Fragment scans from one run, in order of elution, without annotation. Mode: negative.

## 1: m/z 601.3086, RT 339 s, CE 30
557.278, int 10
601.316, int 100

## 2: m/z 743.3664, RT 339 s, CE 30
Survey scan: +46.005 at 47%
743.331, int 10
743.368, int 100
743.413, int 37
743.455, int 5

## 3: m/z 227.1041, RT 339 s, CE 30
121.023, int 18
121.030, int 100

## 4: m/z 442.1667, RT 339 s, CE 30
88.042, int 41
130.072, int 100

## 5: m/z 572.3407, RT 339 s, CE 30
572.273, int 100
572.337, int 100

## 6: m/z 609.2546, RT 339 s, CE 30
565.329, int 53
565.367, int 100
609.254, int 55

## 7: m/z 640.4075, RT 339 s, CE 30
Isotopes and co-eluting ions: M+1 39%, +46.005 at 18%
596.336, int 16
610.401, int 27
640.409, int 100

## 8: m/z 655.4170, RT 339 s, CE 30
611.244, int 9
655.419, int 100

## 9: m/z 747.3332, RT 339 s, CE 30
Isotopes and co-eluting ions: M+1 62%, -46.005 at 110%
568.244, int 26
729.337, int 42
747.326, int 100

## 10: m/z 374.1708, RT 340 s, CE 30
61.991, int 41
88.041, int 33
130.067, int 60
131.954, int 100
144.080, int 42
159.073, int 66
216.089, int 77
330.142, int 63

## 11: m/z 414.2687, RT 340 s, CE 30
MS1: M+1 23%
241.084, int 25
414.266, int 100

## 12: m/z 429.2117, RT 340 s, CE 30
243.035, int 100

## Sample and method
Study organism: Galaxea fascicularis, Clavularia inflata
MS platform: ABI Sciex 6600 TripleTOF
Sample: time: 72 h; treatment: control (27 °C); material: whole coral holobiont; method: HILIC, negative mode; chromatography: HILIC; ACQUITY UPLC BEH Amide (100 x 2.1mm,1.7um)
Data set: Lineage-Specific Thermal Tolerance Mechanisms in Stony and Soft Corals: Insights from Photophysiology and Metabolomics
Accession: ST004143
